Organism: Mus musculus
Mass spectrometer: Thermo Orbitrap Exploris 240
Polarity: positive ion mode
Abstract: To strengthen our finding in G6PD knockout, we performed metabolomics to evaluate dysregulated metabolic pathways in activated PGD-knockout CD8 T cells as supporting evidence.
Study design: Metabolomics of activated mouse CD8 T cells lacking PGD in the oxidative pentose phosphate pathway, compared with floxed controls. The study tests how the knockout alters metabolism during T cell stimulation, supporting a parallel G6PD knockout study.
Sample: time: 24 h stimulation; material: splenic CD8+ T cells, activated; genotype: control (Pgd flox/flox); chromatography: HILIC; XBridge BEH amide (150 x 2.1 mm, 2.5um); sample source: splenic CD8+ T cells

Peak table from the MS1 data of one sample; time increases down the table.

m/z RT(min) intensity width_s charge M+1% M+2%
258.074 8.22 2.3e5 8 1 7 7
461.211 8.22 1.2e5 6 - - -
182.165 8.22 8.9e4 14 - - -
202.107 8.22 6.1e4 8 - - -
594.209 8.22 5.9e4 7 1 26 -
140.126 8.22 4.9e4 14 - - -
227.658 8.22 3.7e4 8 - - -
120.081 8.24 6.5e5 3 - - -
353.127 8.24 8.4e4 10 - - -
616.191 8.24 4.5e4 7 1 23 -
298.186 8.26 4.9e4 10 - - -
424.191 8.26 3.5e4 10 - - -
264.082 8.28 1.2e5 10 1 7 -
140.002 8.39 3.2e5 13 - - -
249.061 8.41 8.4e4 14 1 9 -
287.021 8.44 3.5e5 19 1 8 40
282.027 8.44 1.4e5 18 1 9 29
131.049 8.44 1.0e5 19 - - -
166.082 8.44 4.2e4 16 1 16 29
392.079 8.44 3.5e4 11 - - -
167.090 8.46 5.7e5 7 1 2 -
202.078 8.46 5.2e5 7 - - -
210.050 8.46 2.0e5 28 - - -
166.082 8.46 5.8e4 8 1 12 21
149.059 8.46 4.9e4 22 - - -
166.091 8.46 4.5e4 22 - - -
250.042 8.48 4.9e4 18 - - -
199.001 8.53 3.8e5 34 - - -
206.991 8.55 7.7e4 35 - - -
128.953 8.58 2.4e5 19 - - -
204.995 8.58 1.7e5 33 - - -
157.017 8.63 3.9e4 14 - - -
687.215 8.70 4.0e5 38 1 35 5
181.029 8.70 1.2e5 38 - - -
216.058 8.74 9.3e4 9 - - -
132.098 8.74 7.7e4 5 - - -
329.142 8.74 6.7e4 8 - - -
363.126 8.74 3.7e4 11 - - -
284.207 8.77 5.9e5 117 - - -
328.233 8.77 1.9e5 77 - - -
144.982 8.79 5.7e5 23 - - -
176.066 8.79 2.4e5 11 - - -
141.138 8.79 1.6e5 75 - - -
233.915 8.79 3.7e4 49 - - -
327.090 8.81 6.7e4 5 - - -
195.995 8.81 4.2e4 5 - - -
123.964 8.81 3.6e4 47 - - -
358.095 8.83 5.4e4 20 1 16 45
348.176 8.83 5.2e4 45 - - -
392.287 8.85 4.7e4 58 - - -
250.038 8.86 1.0e5 51 - - -
235.050 8.86 6.7e4 15 - - -
605.106 8.86 5.2e4 13 1 24 -
280.121 8.86 4.5e4 11 - - -
162.969 8.86 3.6e4 91 - - -
470.055 8.86 3.5e4 13 - - -
174.014 8.88 5.2e5 26 1 4 -
152.032 8.88 4.9e5 10 1 5 -
454.081 8.88 2.0e5 14 1 20 -
283.126 8.88 1.1e5 14 1 12 -
261.144 8.88 9.8e4 7 - - -
189.987 8.88 9.0e4 19 - - -
813.219 8.88 7.7e4 6 1 41 -
182.165 8.88 6.7e4 54 - - -
146.081 8.88 6.3e4 9 - - -
561.141 8.88 5.4e4 9 1 29 -
178.122 8.88 4.4e4 22 - - -
227.659 8.88 3.8e4 15 - - -
158.137 8.88 3.5e4 46 - - -
490.152 8.88 3.5e4 10 - - -
281.074 8.90 6.4e5 9 1 11 -
256.175 8.90 5.3e5 55 1 9 -
797.245 8.90 2.0e5 6 1 32 10
130.050 8.90 1.8e5 7 - - -
432.099 8.90 1.3e5 9 1 17 -
583.123 8.90 9.4e4 11 1 27 -
168.006 8.90 8.8e4 10 - - -
476.063 8.90 7.5e4 18 - - -
410.117 8.90 5.4e4 5 - - -
259.092 8.90 4.0e4 6 - - -
297.048 8.90 3.7e4 7 - - -
190.143 8.90 3.4e4 51 - - -
319.030 8.92 6.8e4 13 - - -
669.205 8.92 6.7e4 16 1 37 -
257.074 8.92 6.1e4 13 1 22 -
122.081 8.92 5.4e4 40 - - -
212.149 8.92 5.1e4 45 - - -
202.078 8.93 5.5e5 57 - - -
135.102 8.93 2.4e5 51 - - -
627.087 8.93 8.1e4 17 1 28 -
345.231 8.93 7.6e4 58 1 14 -
341.012 8.93 7.3e4 26 - - -
238.093 8.93 5.5e4 18 1 18 -
506.278 8.93 4.2e4 55 - - -
734.148 8.93 3.9e4 10 1 40 -
325.038 8.95 3.0e5 27 1 9 -
301.205 8.95 1.2e5 58 1 11 -
245.124 8.95 4.7e4 12 - - -
260.075 8.95 4.0e4 17 - - -
239.001 8.97 5.0e4 44 - - -
144.982 8.99 4.1e5 22 - - -
267.059 8.99 5.8e4 17 - - -
122.096 9.03 3.2e5 43 - - -
195.127 9.07 4.3e4 9 - - -
132.098 9.13 8.4e4 11 - - -
158.154 9.15 3.3e5 11 1 8 -
393.250 9.15 3.6e4 188 - - -
324.158 9.21 3.9e4 54 - - -
234.170 9.21 3.7e4 9 - - -
327.090 9.22 9.6e4 35 1 13 -
305.108 9.22 4.9e4 30 - - -
210.196 9.24 7.5e4 54 - - -
227.659 9.24 3.8e4 25 - - -
391.284 9.30 1.8e5 60 - - -
395.195 9.30 5.3e4 51 1 14 -
449.337 9.32 5.5e4 52 - - -
176.066 9.34 3.7e5 22 1 5 -
324.110 9.34 2.8e5 23 1 10 45
154.084 9.34 1.7e5 24 - - -
285.178 9.34 1.2e5 19 1 13 -
422.195 9.34 8.2e4 49 1 17 -
170.058 9.34 5.3e4 26 - - -
164.007 9.34 5.0e4 73 - - -
351.158 9.34 4.8e4 52 - - -
134.106 9.34 4.1e4 42 - - -
195.966 9.34 4.0e4 18 - - -
244.079 9.34 3.8e4 19 - - -
275.019 9.34 3.8e4 55 - - -
420.332 9.34 3.7e4 54 1 24 -
207.159 9.34 3.5e4 55 - - -
248.043 9.36 2.9e5 52 1 7 -
241.184 9.36 7.3e4 57 - - -
346.092 9.36 5.5e4 26 - - -
175.057 9.36 5.4e4 20 - - -
285.122 9.36 5.0e4 35 - - -
196.154 9.36 4.0e4 52 - - -
319.116 9.36 3.9e4 25 - - -
301.153 9.36 3.6e4 53 - - -
158.118 9.39 3.9e5 9 - - -
329.142 9.39 7.9e4 19 1 13 -
294.227 9.39 5.1e4 13 - - -
299.137 9.39 5.0e4 33 - - -
285.210 9.41 5.7e4 60 - - -
175.985 9.41 5.2e4 52 - - -
250.941 9.41 3.6e4 45 - - -
216.058 9.43 6.3e4 30 - - -
132.106 9.43 5.1e4 11 - - -
181.033 9.45 5.0e5 44 - - -
162.009 9.45 1.2e5 78 - - -
274.106 9.45 1.1e5 68 - - -
267.968 9.45 8.5e4 42 - - -
269.966 9.45 7.6e4 42 - - -
360.751 9.45 6.1e4 11 2 40 -
276.101 9.45 4.1e4 69 - - -
158.154 9.47 4.5e5 4 1 9 -
300.169 9.47 1.7e5 46 1 10 34
272.138 9.47 4.8e4 46 - - -
158.118 9.50 5.1e5 7 1 7 -
216.170 9.50 9.1e4 19 - - -
134.117 9.52 5.1e5 41 - - -
185.165 9.55 2.8e5 55 - - -
167.154 9.55 1.9e5 26 - - -
183.149 9.55 7.3e4 52 - - -
372.259 9.55 3.7e4 74 - - -
122.096 9.57 2.7e5 39 - - -
128.953 9.57 1.2e5 20 - - -
172.040 9.59 4.1e4 34 - - -
194.022 9.62 1.8e5 21 - - -
133.032 9.64 3.6e5 22 - - -
345.046 9.67 4.7e4 19 - - -
140.068 9.69 2.1e5 5 - - -
270.993 9.69 1.1e5 31 1 7 38
265.999 9.69 3.8e4 31 - - -
240.109 9.71 4.1e4 19 - - -
195.995 9.73 6.4e4 21 - - -
140.068 9.75 2.6e5 17 - - -
156.042 9.75 5.6e4 16 - - -
246.074 9.79 3.5e4 61 - - -
251.196 9.81 7.5e4 17 - - -
627.087 9.81 7.1e4 25 1 26 -
176.134 9.83 5.1e4 13 - - -
217.105 9.87 3.9e5 84 - - -
605.105 9.87 3.4e4 19 1 24 -
144.102 9.89 1.6e5 21 - - -
476.062 9.89 7.5e4 27 - - -
176.144 9.89 6.7e4 21 - - -
256.939 9.89 3.7e4 43 - - -
253.176 9.92 2.7e5 25 1 9 -
178.086 9.92 1.1e5 22 1 9 -
305.157 9.92 1.0e5 85 1 13 -
227.658 9.92 3.6e4 17 - - -
202.078 9.94 5.4e5 27 - - -
163.968 9.94 2.6e5 46 1 3 52
261.131 9.94 2.6e5 64 1 9 -
256.175 9.94 2.5e5 22 - - -
454.080 9.94 1.9e5 19 1 16 -
165.051 9.94 1.3e5 27 - - -
277.104 9.94 7.8e4 58 1 10 -
235.165 9.94 5.4e4 16 - - -
162.076 9.94 5.1e4 21 - - -
140.002 9.96 5.1e5 38 1 3 -
152.032 9.96 4.6e5 11 - - -
181.028 9.96 1.2e5 22 - - -
196.918 9.96 9.6e4 47 - - -
301.205 9.96 8.7e4 23 - - -
120.090 9.96 8.5e4 26 - - -
175.001 9.96 7.9e4 42 - - -
177.136 9.96 6.6e4 21 - - -
159.970 9.96 5.2e4 27 - - -
583.123 9.96 5.1e4 13 1 17 -
321.131 9.96 4.0e4 56 - - -
142.035 9.96 4.0e4 13 - - -
233.078 9.96 3.9e4 62 - - -
247.058 9.96 3.6e4 60 - - -
157.975 9.98 1.8e5 44 - - -
167.964 9.98 8.0e4 43 - - -
319.030 9.98 7.5e4 18 - - -
432.099 9.98 5.5e4 12 1 17 -
583.110 9.98 3.8e4 18 1 30 -
164.070 9.98 3.4e4 20 - - -
797.244 10.00 3.1e5 8 1 32 9
813.218 10.00 1.3e5 10 1 36 12
174.014 10.02 4.6e5 19 - - -
259.092 10.02 1.8e5 8 1 9 -
168.006 10.02 1.5e5 11 - - -
461.125 10.02 4.6e4 16 1 25 -
477.102 10.02 4.1e4 17 1 17 -
307.026 10.03 4.7e4 23 - - -
130.050 10.05 3.4e5 11 - - -
228.018 10.05 4.4e4 18 - - -
165.053 10.08 2.7e5 23 - - -
174.014 10.10 4.8e5 9 - - -
325.038 10.10 3.2e5 28 - - -
341.012 10.10 9.0e4 28 - - -
157.017 10.10 9.0e4 15 - - -
189.987 10.10 9.0e4 27 - - -
158.996 10.10 6.2e4 41 - - -
204.062 10.10 4.1e4 10 - - -
203.053 10.13 6.6e5 22 1 3 -
323.076 10.13 4.1e4 24 - - -
126.022 10.17 2.5e5 4 - - -
354.077 10.17 1.8e5 9 1 10 -
206.992 10.17 8.5e4 42 - - -
219.026 10.17 7.3e4 15 - - -
245.124 10.17 7.1e4 9 - - -
199.001 10.20 4.5e5 49 - - -
204.995 10.20 1.9e5 39 - - -
200.997 10.20 1.6e5 56 - - -
226.045 10.20 5.5e4 12 - - -
208.990 10.20 5.3e4 43 - - -
279.038 10.20 3.7e4 15 - - -
169.986 10.23 1.9e5 5 - - -
136.076 10.23 1.5e5 38 - - -
128.953 10.23 6.5e4 9 - - -
198.043 10.23 3.6e4 17 - - -
140.002 10.25 5.4e5 14 - - -
181.033 10.25 4.9e5 19 - - -
124.024 10.25 9.7e4 43 - - -
267.968 10.25 7.7e4 15 - - -
148.004 10.28 5.6e5 6 - - -
169.986 10.28 3.2e5 13 - - -
165.054 10.28 3.1e5 30 - - -
350.049 10.28 8.9e4 10 - - -
269.966 10.28 6.7e4 16 - - -
297.202 10.30 5.2e5 86 1 11 -
341.228 10.30 1.5e5 65 - - -
206.057 10.30 9.2e4 10 - - -
316.982 10.30 7.1e4 14 - - -
237.944 10.30 6.7e4 18 - - -
353.053 10.30 5.2e4 10 - - -
185.959 10.30 4.5e4 16 - - -
253.176 10.33 3.5e5 17 1 9 -
200.023 10.33 2.2e5 18 1 5 -
181.029 10.33 2.2e5 12 - - -
184.045 10.33 9.5e4 37 - - -
475.064 10.33 9.1e4 9 - - -
441.997 10.33 6.5e4 13 - - -
328.067 10.33 5.1e4 12 - - -
383.116 10.33 3.6e4 6 - - -
142.035 10.35 7.5e4 10 - - -
158.012 10.35 7.1e4 19 - - -
175.985 10.35 6.7e4 10 - - -
453.082 10.35 5.3e4 10 - - -
456.086 10.35 4.8e4 12 - - -
184.075 10.37 2.7e5 8 - - -
141.139 10.37 1.5e5 24 - - -
242.128 10.37 6.1e4 10 - - -
567.012 10.37 4.2e4 11 - - -
393.159 10.39 1.3e5 11 1 19 -
449.337 10.39 4.6e4 24 1 32 -
670.045 10.41 8.9e4 9 1 28 20
444.126 10.41 6.7e4 13 1 26 -
146.980 10.43 3.6e5 8 - - -
420.015 10.43 1.9e5 12 - - -
545.030 10.43 1.3e5 12 1 16 14
162.009 10.43 1.1e5 24 - - -
295.000 10.43 8.3e4 14 - - -
534.039 10.43 7.2e4 8 1 33 -
607.537 10.43 5.6e4 8 1 31 -
186.008 10.43 5.3e4 7 - - -
817.041 10.43 5.2e4 11 1 24 -
523.048 10.45 4.9e5 17 1 10 13
398.033 10.45 4.8e5 19 - - -
585.555 10.45 1.5e5 10 - - -
121.966 10.45 1.4e5 9 - - -
795.059 10.45 1.4e5 9 1 26 26
596.546 10.45 8.8e4 9 1 45 -
659.054 10.45 7.2e4 9 2 44 -
163.978 10.45 6.1e4 22 - - -
123.964 10.45 5.4e4 10 - - -
211.069 10.45 4.6e4 4 - - -
721.561 10.45 4.5e4 9 1 67 -
460.541 10.45 4.2e4 7 - - -
920.074 10.45 4.1e4 10 1 40 -
773.077 10.46 5.7e5 15 - - -
141.066 10.46 4.1e5 7 1 5 -
150.058 10.46 3.9e5 26 - - -
775.073 10.46 1.4e5 14 - - -
201.984 10.46 1.2e5 11 - - -
138.055 10.46 6.4e4 14 - - -
184.181 10.48 5.1e5 64 1 9 -
185.165 10.48 3.7e5 18 1 9 -
159.149 10.48 3.4e5 57 1 7 -
197.053 10.48 3.2e5 6 - - -
648.063 10.48 2.1e5 14 - - -
167.154 10.48 1.6e5 18 - - -
210.196 10.48 1.5e5 12 1 9 -
182.165 10.48 1.5e5 13 - - -
183.149 10.48 1.1e5 9 - - -
189.087 10.48 1.0e5 6 - - -
213.027 10.48 5.5e4 4 - - -
546.124 10.48 5.4e4 10 - - -
233.124 10.48 5.4e4 5 - - -
835.584 10.48 5.0e4 9 2 50 -
123.055 10.48 4.9e4 6 - - -
143.154 10.48 4.5e4 7 - - -
421.109 10.48 4.5e4 12 - - -
206.150 10.48 4.4e4 7 - - -
212.212 10.48 4.1e4 7 - - -
156.149 10.48 4.1e4 64 - - -
171.080 10.48 3.9e4 13 - - -
158.117 10.48 3.9e4 10 - - -
324.158 10.48 3.8e4 17 - - -
294.155 10.48 3.7e4 7 - - -
671.138 10.48 3.5e4 7 - - -
184.072 10.50 6.5e5 6 1 6 -
234.170 10.50 5.9e5 5 1 10 -
132.102 10.50 5.7e5 9 - - -
353.084 10.50 5.6e5 6 1 12 9
158.045 10.50 2.3e5 6 - - -
898.092 10.50 1.1e5 12 - - -
220.129 10.50 1.0e5 5 - - -
130.050 10.50 9.1e4 7 - - -
156.077 10.50 6.0e4 5 - - -
212.128 10.50 5.2e4 6 - - -
194.048 10.50 4.5e4 9 - - -
574.564 10.50 4.4e4 7 2 69 -
411.136 10.50 4.3e4 5 - - -
333.090 10.50 4.2e4 11 - - -
389.257 10.50 3.9e4 22 - - -
289.049 10.50 3.9e4 6 - - -
381.223 10.50 3.6e4 6 - - -
650.058 10.50 3.6e4 13 - - -
143.048 10.51 4.1e5 7 - - -
180.999 10.51 2.7e5 8 - - -
182.048 10.51 1.8e5 11 - - -
323.040 10.51 1.1e5 7 - - -
697.100 10.51 9.7e4 5 1 56 -
573.069 10.51 9.4e4 7 - - -
227.658 10.51 9.3e4 6 - - -
255.108 10.51 9.2e4 6 - - -
370.110 10.51 9.0e4 6 - - -
393.078 10.51 9.0e4 5 - - -
478.098 10.51 8.8e4 6 - - -
637.072 10.51 7.6e4 7 2 39 -
269.124 10.51 7.6e4 6 - - -
400.029 10.51 6.8e4 18 - - -
699.579 10.51 6.6e4 7 2 54 -
202.082 10.51 5.8e4 5 - - -
258.108 10.51 4.6e4 6 - - -
226.122 10.51 4.6e4 19 - - -
133.061 10.51 4.4e4 5 - - -
638.070 10.51 4.2e4 9 - - -
698.084 10.51 4.2e4 7 - - -
520.088 10.51 4.1e4 5 - - -
768.623 10.51 4.1e4 4 - - -
260.139 10.51 3.8e4 6 - - -
634.593 10.51 3.8e4 6 1 59 -
160.060 10.51 3.7e4 4 - - -
242.113 10.51 3.7e4 5 - - -
228.098 10.53 6.3e5 6 1 9 -
126.025 10.53 3.7e5 4 1 11 70
127.021 10.53 2.8e5 7 - - -
751.095 10.53 2.8e5 7 1 21 28
518.092 10.53 2.3e5 6 - - -
768.122 10.53 1.4e5 5 1 50 16
126.027 10.53 1.3e5 5 - - -
876.110 10.53 1.2e5 7 1 28 37
252.036 10.53 1.1e5 6 - - -
127.019 10.53 1.0e5 7 - - -
